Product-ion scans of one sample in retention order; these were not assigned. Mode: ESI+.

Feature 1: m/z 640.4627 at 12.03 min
mz: [120.9878, 122.0957, 123.0915, 148.0836, 158.9619, 197.9768, 226.9505, 256.9636, 283.2604, 311.2902, 312.2951, 316.9858, 323.2086, 325.2186, 374.9916, 375.2190, 402.1896, 432.9276, 434.9545, 438.9517, 473.1829, 507.0132, 507.2417, 520.5980, 553.3034, 569.3171, 570.3128, 582.6166, 605.9034, 617.3990, 634.2786, 636.6662, 637.3570, 637.3962, 638.4127]
rel_int: [39, 46, 35, 37, 31, 34, 68, 42, 88, 62, 35, 39, 35, 31, 31, 37, 38, 38, 43, 40, 30, 32, 33, 35, 50, 100, 58, 35, 33, 33, 36, 31, 48, 87, 41]

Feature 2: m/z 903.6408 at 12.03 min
mz: [156.9812, 158.9659, 209.0377, 226.9505, 227.9546, 233.1053, 257.0656, 265.9562, 291.2272, 294.9366, 295.9538, 305.9977, 327.9731, 347.2164, 362.9260, 364.9185, 373.0867, 401.9325, 430.9156, 441.2977, 446.8872, 453.9649, 474.2526, 498.8989, 560.7751, 566.8925, 617.9183, 634.8768, 637.3241, 701.9523, 702.8666, 709.3841, 770.8474, 838.8231, 899.7393, 901.5587]
rel_int: [10, 18, 8, 100, 8, 7, 7, 8, 8, 16, 11, 7, 7, 9, 26, 7, 8, 8, 34, 11, 7, 7, 7, 9, 8, 14, 9, 26, 7, 7, 36, 8, 33, 8, 10, 7]

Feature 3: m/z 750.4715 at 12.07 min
mz: [693.3501, 695.3483, 709.3822, 710.3845, 711.3808, 712.3839, 713.3832]
rel_int: [4, 2, 100, 42, 43, 18, 5]

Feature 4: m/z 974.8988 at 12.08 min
mz: [129.9917, 156.9513, 158.9589, 172.1133, 226.9506, 227.9576, 228.9539, 265.9582, 294.9417, 323.2122, 362.9272, 374.8799, 401.9290, 430.9124, 462.0003, 469.9174, 472.9016, 477.9692, 491.3471, 498.9039, 537.9010, 566.8865, 605.8936, 634.8776, 651.8583, 673.8838, 702.8673, 705.0187, 707.8852, 770.8593, 779.8755, 838.8333, 839.4919, 840.9108, 855.2119, 885.4542]
rel_int: [9, 14, 33, 12, 100, 9, 17, 23, 17, 10, 65, 9, 11, 37, 9, 17, 13, 9, 11, 15, 9, 26, 9, 14, 9, 9, 33, 9, 9, 22, 10, 19, 9, 12, 9, 11]

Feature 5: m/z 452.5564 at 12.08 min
mz: [135.0006, 184.8905, 190.0121, 214.9682, 228.2669, 243.0865, 251.9486, 252.8749, 256.2974, 318.8734, 320.8520, 344.0056, 381.2948, 383.2166, 385.1823, 393.2059, 421.2821, 450.1959, 450.2848, 450.7107]
rel_int: [98, 86, 66, 88, 62, 76, 60, 67, 60, 71, 60, 83, 69, 62, 64, 71, 76, 50, 100, 62]

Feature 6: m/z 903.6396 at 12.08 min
mz: [96.9996, 158.9642, 175.1442, 188.0642, 207.0173, 207.0402, 226.9507, 226.9880, 227.9484, 247.9785, 280.9658, 283.2600, 292.0461, 351.0796, 362.9255, 363.9386, 420.8901, 421.1555, 430.9117, 430.9674, 432.9111, 498.9012, 500.8847, 566.8940, 634.8671, 635.8984, 638.9126, 702.8548, 703.8719, 731.0481, 762.4259, 770.8494, 810.7997, 835.8120, 838.8321, 898.8563]
rel_int: [7, 16, 6, 9, 7, 7, 100, 7, 8, 7, 7, 7, 7, 6, 26, 6, 8, 6, 30, 6, 6, 11, 7, 18, 18, 7, 8, 14, 10, 8, 7, 23, 7, 8, 9, 6]

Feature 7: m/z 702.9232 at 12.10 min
mz: [122.0941, 147.1170, 149.0976, 153.0892, 158.9641, 179.8658, 189.1602, 226.9506, 271.0754, 289.1006, 290.1046, 305.0766, 344.1351, 345.1619, 346.1635, 348.0851, 361.1375, 362.9260, 364.2617, 365.1329, 388.2505, 401.2291, 401.9255, 402.2348, 404.1468, 428.8637, 428.9997, 430.9142, 431.9180, 432.9124, 459.2761, 498.9058, 499.8999, 566.8821, 698.7094, 701.3964]
rel_int: [12, 17, 8, 6, 35, 6, 6, 100, 7, 16, 8, 10, 7, 39, 24, 6, 19, 40, 6, 6, 7, 15, 6, 6, 8, 6, 6, 67, 6, 6, 6, 18, 8, 19, 6, 7]

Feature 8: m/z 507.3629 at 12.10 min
mz: [165.0197, 173.0938, 252.1416, 254.2899, 256.3008, 265.9628, 273.1301, 294.7219, 302.1778, 313.2104, 393.8102, 421.2260, 422.2183, 437.2369, 438.2479, 439.1425, 439.2523, 442.2978, 442.4066, 459.2149, 460.2703, 481.2597, 492.4332, 504.2891, 505.2594, 505.3079, 505.3797, 505.4244, 505.5478, 505.8137]
rel_int: [34, 30, 30, 25, 27, 48, 35, 34, 26, 29, 31, 26, 24, 100, 51, 24, 27, 33, 32, 34, 25, 26, 31, 29, 30, 31, 28, 28, 52, 36]

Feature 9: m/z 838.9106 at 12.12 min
mz: [149.1024, 156.9838, 160.9678, 226.9520, 227.9539, 228.9741, 245.9430, 265.9627, 270.9705, 281.9441, 294.9330, 311.0201, 362.9273, 430.9123, 441.2980, 469.9367, 494.6034, 498.8993, 499.1097, 499.9191, 500.8966, 510.0828, 537.9336, 544.5348, 566.8890, 583.2686, 625.7884, 634.8747, 702.8714, 753.3768, 770.8477, 771.5149, 772.5062, 790.2515, 824.7524, 834.7141]
rel_int: [4, 3, 4, 100, 9, 3, 4, 6, 4, 4, 3, 5, 15, 15, 4, 4, 4, 7, 3, 4, 4, 4, 4, 3, 17, 5, 3, 14, 19, 4, 7, 4, 4, 4, 4, 4]

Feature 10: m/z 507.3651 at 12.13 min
mz: [123.1181, 142.0636, 183.0984, 184.1041, 226.9471, 232.9810, 241.2659, 254.2946, 256.3087, 270.3158, 282.3150, 284.3347, 315.1465, 361.1843, 365.0747, 422.2222, 437.2313, 438.2329, 438.2644, 439.2355, 447.2494, 453.2067, 463.0191, 464.2444, 464.5103, 473.2828, 487.2759, 492.1769, 496.3182, 504.5180, 505.5509, 505.8045]
rel_int: [40, 43, 40, 42, 62, 44, 32, 37, 55, 35, 36, 44, 32, 32, 43, 41, 89, 70, 32, 36, 39, 37, 32, 40, 32, 34, 34, 38, 55, 35, 100, 33]

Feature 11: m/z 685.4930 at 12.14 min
mz: [125.0889, 150.1322, 158.9644, 219.8536, 221.0797, 226.9525, 231.0869, 245.0081, 265.9590, 269.0059, 270.9709, 281.0533, 281.9679, 284.9326, 342.1414, 359.0326, 399.0919, 401.9830, 411.8812, 419.2263, 429.0840, 430.9127, 431.1006, 440.1958, 495.3833, 498.3417, 498.8961, 537.9119, 556.8535, 615.3799, 615.5378, 617.5190, 651.3212, 682.6821, 683.4382, 683.5142]
rel_int: [6, 7, 5, 6, 5, 24, 6, 5, 11, 6, 5, 5, 7, 5, 5, 6, 6, 5, 7, 5, 6, 14, 5, 6, 7, 6, 5, 6, 8, 7, 5, 5, 7, 6, 100, 12]

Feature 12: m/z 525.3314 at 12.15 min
mz: [91.0520, 193.0831, 234.7676, 250.8165, 254.1395, 254.2886, 254.3140, 259.1313, 261.1371, 262.1316, 267.1749, 270.3184, 271.3182, 296.3368, 302.0916, 307.1132, 362.1915, 389.8600, 392.2485, 434.7438, 455.3034, 456.8407, 461.3600, 462.5018, 465.9616, 471.2597, 493.2907, 508.4041, 513.3063, 522.5032, 522.5964, 523.2775, 523.6023]
rel_int: [15, 14, 17, 15, 25, 16, 16, 15, 21, 16, 16, 18, 20, 16, 15, 15, 15, 18, 17, 16, 15, 17, 16, 15, 15, 15, 23, 17, 15, 16, 100, 15, 76]

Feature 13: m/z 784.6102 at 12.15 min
mz: [101.9490, 122.0967, 123.0979, 125.1102, 134.0385, 158.9625, 200.9673, 209.0394, 226.9519, 228.9594, 243.9427, 252.8754, 256.9641, 265.1816, 323.0412, 362.9303, 378.9136, 401.9352, 417.9894, 430.9008, 447.9085, 452.9066, 457.2576, 463.1996, 566.8798, 577.7292, 583.8564, 613.3479, 617.3658, 634.8868, 709.3909, 731.1625, 780.5330, 781.5145, 782.5690, 782.8306]
rel_int: [7, 100, 12, 8, 6, 18, 6, 8, 25, 7, 11, 6, 6, 8, 7, 10, 6, 6, 6, 9, 7, 5, 7, 5, 9, 6, 7, 6, 6, 6, 5, 6, 5, 10, 6, 7]

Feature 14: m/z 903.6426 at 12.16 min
mz: [158.9648, 197.9716, 218.9222, 226.7817, 226.9506, 240.1950, 245.1046, 256.9673, 273.1271, 281.0531, 283.2620, 284.2713, 294.9419, 312.3133, 350.8752, 362.9260, 394.0279, 401.9391, 420.7930, 421.1563, 430.9176, 437.1951, 449.2132, 453.3345, 498.9009, 521.2986, 524.8437, 566.8828, 634.8748, 651.8799, 702.8712, 771.8475, 838.8202, 839.4901, 840.5087, 901.5327]
rel_int: [22, 7, 9, 9, 100, 7, 11, 12, 7, 8, 8, 8, 18, 10, 9, 39, 9, 14, 9, 9, 23, 9, 7, 10, 9, 7, 7, 15, 35, 8, 17, 13, 7, 11, 8, 11]

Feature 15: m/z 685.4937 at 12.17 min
mz: [158.9622, 177.9574, 209.0292, 221.0853, 225.0258, 226.9513, 283.9925, 336.9235, 362.9286, 401.9321, 430.9153, 431.0999, 455.3230, 601.3086, 634.8705, 635.8887, 654.9257, 664.4498, 664.5802, 683.4327, 683.5410, 683.5874]
rel_int: [9, 6, 4, 4, 4, 17, 4, 4, 6, 7, 8, 4, 5, 4, 4, 4, 4, 4, 4, 100, 6, 5]

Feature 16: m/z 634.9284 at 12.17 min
mz: [65.9373, 129.9911, 151.0281, 158.9628, 187.0560, 197.9713, 226.9527, 227.9545, 231.0806, 265.9606, 282.3184, 287.1196, 294.9379, 300.3575, 309.2050, 343.1059, 345.8573, 362.9262, 364.8960, 390.9643, 429.9806, 430.9155, 430.9662, 431.9170, 432.9242, 498.9162, 500.8983, 520.5757, 563.4883, 566.8856, 567.8943, 569.2513, 569.3102, 571.3278, 632.4012, 632.4796]
rel_int: [15, 14, 10, 34, 9, 13, 100, 21, 11, 16, 11, 9, 11, 14, 10, 9, 10, 73, 10, 8, 13, 75, 14, 10, 12, 9, 10, 9, 10, 14, 10, 10, 37, 10, 10, 15]

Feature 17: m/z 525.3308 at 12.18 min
mz: [184.8879, 199.0928, 239.0857, 256.9669, 265.9752, 269.9920, 287.1432, 297.3271, 307.9817, 383.1623, 387.2433, 388.8543, 389.1762, 401.9266, 404.1036, 413.1820, 455.3167, 456.2703, 462.3856, 467.2461, 492.5522, 506.5387, 521.5841, 522.2614, 522.5964, 523.2875, 523.5992]
rel_int: [10, 13, 15, 11, 13, 13, 11, 12, 11, 13, 11, 14, 13, 12, 12, 14, 10, 11, 11, 13, 12, 12, 12, 10, 100, 10, 54]

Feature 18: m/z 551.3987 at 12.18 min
mz: [130.1587, 158.9646, 166.0924, 199.0900, 210.1209, 213.0132, 216.9245, 218.0719, 226.9533, 265.9590, 270.1457, 272.1443, 282.1847, 282.3110, 305.1631, 310.3468, 316.2013, 324.3224, 362.9302, 381.2950, 400.0976, 416.9660, 464.5232, 465.2621, 465.5207, 481.2625, 482.2592, 506.5611, 539.8922, 548.3396, 548.3769, 548.5633, 549.2719, 549.3347, 549.5767, 549.8177]
rel_int: [20, 30, 36, 22, 23, 22, 22, 27, 49, 30, 22, 22, 21, 37, 25, 20, 28, 21, 24, 23, 20, 28, 23, 20, 21, 100, 47, 22, 21, 22, 22, 40, 19, 35, 18, 24]

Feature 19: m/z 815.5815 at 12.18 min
mz: [121.0974, 135.0059, 135.1054, 139.0629, 149.1121, 150.1265, 151.1285, 152.1231, 158.9610, 189.0862, 209.0637, 226.9504, 234.9990, 265.9621, 270.9771, 298.9832, 311.0272, 362.9276, 379.9208, 425.1342, 448.7698, 482.8192, 484.2893, 485.2953, 486.3013, 488.3351, 610.9150, 657.3722, 668.8857, 675.9184, 685.4302, 752.4814, 764.2020, 812.7958, 813.4702, 813.5411]
rel_int: [3, 3, 11, 4, 5, 100, 18, 4, 3, 4, 3, 14, 3, 5, 3, 3, 3, 4, 3, 3, 3, 4, 3, 5, 3, 4, 3, 3, 3, 3, 8, 4, 4, 3, 3, 4]

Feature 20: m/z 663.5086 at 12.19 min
mz: [158.9673, 226.9490, 232.0980, 251.0504, 251.1346, 255.9314, 283.2621, 314.1407, 327.0792, 362.9268, 365.1964, 383.1420, 384.1724, 411.1299, 430.9128, 439.2029, 439.2940, 440.2083, 493.9576, 495.2652, 496.0162, 496.2733, 497.2679, 530.0663, 551.3300, 552.3342, 584.2705, 596.2789, 597.0858, 598.4041, 607.3959, 608.3924, 609.0673, 609.3964, 609.4602, 661.3937]
rel_int: [14, 19, 6, 6, 7, 6, 6, 5, 8, 10, 6, 26, 7, 6, 22, 50, 7, 14, 6, 100, 6, 23, 12, 6, 14, 7, 6, 6, 5, 6, 23, 13, 6, 8, 6, 10]

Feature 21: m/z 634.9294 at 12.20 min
mz: [134.9915, 138.9995, 158.9614, 159.9596, 177.9733, 226.9508, 226.9972, 227.0302, 227.9556, 228.9530, 229.0916, 265.9639, 292.9789, 294.9369, 336.2957, 362.9261, 372.9679, 429.1892, 430.7117, 430.9093, 431.9225, 431.9721, 432.8659, 434.2912, 461.7911, 469.9469, 498.9033, 499.9199, 555.3043, 566.8842, 567.2877, 569.3081, 597.4964, 598.5015, 632.4633, 633.3585]
rel_int: [9, 10, 64, 9, 10, 100, 10, 10, 17, 8, 9, 20, 10, 28, 9, 82, 12, 9, 9, 81, 9, 12, 9, 10, 9, 9, 13, 10, 8, 16, 8, 11, 11, 11, 10, 10]

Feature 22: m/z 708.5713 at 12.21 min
mz: [383.1395, 439.2025, 440.2036, 495.2656, 496.2678, 497.2722, 551.3279, 552.3292, 553.3295, 607.3890, 608.3954, 609.3978, 663.4545, 664.4557, 665.4604, 706.5013]
rel_int: [4, 17, 4, 63, 22, 4, 34, 14, 3, 19, 6, 3, 100, 44, 7, 2]

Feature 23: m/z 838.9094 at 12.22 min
mz: [158.9668, 173.0778, 173.1173, 174.0804, 174.1283, 174.8022, 176.0989, 176.1301, 211.2069, 226.9502, 228.9531, 265.9596, 270.9902, 292.8665, 294.9378, 362.9210, 378.8939, 430.9156, 474.9337, 475.2850, 509.7909, 510.8428, 566.8855, 568.0368, 571.1426, 583.2546, 634.8829, 636.8879, 675.9032, 685.4171, 685.4735, 702.8618, 770.8533, 771.4852, 772.4908, 821.5388]
rel_int: [11, 100, 5, 20, 9, 5, 4, 6, 4, 57, 5, 5, 6, 5, 12, 31, 4, 14, 5, 5, 5, 5, 26, 5, 5, 7, 18, 5, 5, 7, 9, 13, 11, 6, 6, 6]

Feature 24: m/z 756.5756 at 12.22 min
mz: [94.0651, 95.0673, 158.9613, 216.9334, 226.9499, 231.1260, 242.9689, 252.8751, 265.9563, 331.1373, 344.7814, 362.9242, 370.1948, 424.7734, 484.9773, 521.2481, 549.9019, 623.9036, 624.7886, 655.3232, 663.4468, 664.4699, 685.4374, 686.4367, 687.4401, 687.5616, 689.5942, 695.3384, 696.3458, 711.3794, 712.3817, 713.3830, 737.6110, 752.4251, 753.4206, 753.5020]
rel_int: [28, 5, 9, 6, 14, 6, 7, 5, 9, 6, 6, 6, 6, 7, 5, 7, 6, 6, 5, 5, 10, 5, 81, 55, 18, 5, 6, 11, 10, 100, 96, 37, 5, 6, 8, 6]

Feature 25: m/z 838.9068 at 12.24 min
mz: [158.9608, 163.0040, 173.0767, 174.0805, 174.1282, 175.0799, 176.1445, 177.1414, 226.9510, 227.9545, 246.0397, 255.1584, 291.1900, 294.9421, 295.9734, 297.2001, 320.8664, 359.8884, 362.9278, 389.8517, 430.9077, 432.9113, 498.9032, 507.3093, 566.8867, 568.8966, 583.2464, 634.8816, 673.9127, 686.4445, 702.8656, 709.3846, 725.5283, 770.8390, 771.4829, 772.4874]
rel_int: [21, 5, 100, 18, 9, 7, 11, 4, 74, 6, 6, 6, 5, 8, 6, 5, 6, 4, 13, 5, 26, 7, 13, 4, 23, 5, 5, 10, 5, 6, 13, 5, 5, 11, 8, 5]

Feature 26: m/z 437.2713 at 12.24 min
mz: [141.1614, 158.9646, 184.8879, 226.9462, 232.9749, 254.8819, 265.9562, 335.1399, 371.0451, 388.8426, 396.9635, 398.3443, 402.2737, 417.2650, 434.1657, 434.2770, 435.2318, 435.2731]
rel_int: [66, 71, 85, 76, 63, 80, 85, 100, 63, 61, 63, 61, 90, 71, 81, 81, 58, 47]

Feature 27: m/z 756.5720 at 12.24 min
mz: [94.0638, 95.0673, 158.9646, 200.9473, 250.9612, 265.9601, 311.2062, 314.9664, 334.2718, 336.9547, 398.0465, 417.9156, 424.2647, 430.9084, 471.9418, 491.2327, 556.9466, 634.8865, 663.4487, 673.3395, 685.4349, 686.4334, 687.4451, 688.4413, 696.3389, 711.3800, 711.5008, 712.3807, 713.3786, 714.3857, 715.2849, 753.4039, 753.4375, 753.4852, 754.4209, 754.4880]
rel_int: [57, 22, 9, 8, 8, 8, 9, 8, 9, 9, 7, 8, 8, 16, 10, 8, 8, 9, 11, 7, 100, 48, 18, 7, 15, 89, 9, 91, 54, 15, 8, 8, 9, 10, 11, 14]

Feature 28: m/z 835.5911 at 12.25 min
mz: [105.0643, 125.0620, 158.9615, 171.0598, 173.0782, 174.0803, 175.1216, 177.0957, 177.1650, 190.0918, 226.9510, 242.9192, 277.0275, 284.9692, 294.9383, 304.9615, 362.9272, 362.9639, 386.9184, 388.8622, 401.9425, 430.7777, 430.9100, 446.8876, 498.8987, 507.7934, 566.8851, 634.8768, 663.4573, 686.4347, 702.8634, 747.6966, 770.8516, 771.4915, 771.8948, 832.7434]
rel_int: [5, 4, 12, 6, 100, 16, 7, 5, 5, 6, 53, 5, 5, 6, 6, 6, 15, 4, 5, 4, 5, 5, 19, 5, 20, 6, 17, 10, 5, 10, 29, 5, 6, 6, 5, 4]

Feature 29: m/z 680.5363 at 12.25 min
mz: [133.1047, 200.9514, 217.1180, 221.1415, 226.9482, 265.9660, 269.9985, 300.9682, 337.1464, 347.7953, 430.9156, 439.2018, 440.2028, 474.9485, 484.0048, 495.2658, 496.2680, 497.2757, 498.2610, 520.6212, 521.6068, 551.0408, 551.3294, 551.8118, 552.3334, 553.3395, 607.3888, 608.4078, 613.3408, 663.4510, 664.4514, 665.4587, 673.6648, 677.4881, 678.4521, 678.7719]
rel_int: [6, 13, 7, 6, 16, 7, 7, 6, 7, 6, 7, 25, 19, 8, 6, 80, 33, 27, 6, 6, 7, 6, 57, 7, 23, 16, 24, 9, 8, 100, 62, 17, 6, 10, 9, 7]

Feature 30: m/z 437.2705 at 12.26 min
mz: [129.9807, 158.9634, 184.8856, 265.9620, 299.9962, 300.9896, 320.8646, 322.3516, 349.1927, 368.2837, 369.8548, 376.2046, 393.1518, 399.2551, 401.1021, 434.2422, 434.2798, 434.3584, 434.7607, 435.1466, 435.2186, 435.2919]
rel_int: [67, 53, 49, 93, 52, 49, 44, 53, 48, 52, 51, 60, 53, 65, 73, 57, 51, 51, 80, 100, 55, 47]

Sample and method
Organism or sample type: Cyanobacteria
Acquired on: maXis
Preparation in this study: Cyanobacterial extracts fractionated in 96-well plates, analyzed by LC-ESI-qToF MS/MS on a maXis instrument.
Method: LC-ESI-qToF MS/MS, maXis
Project: Cyanobacteria
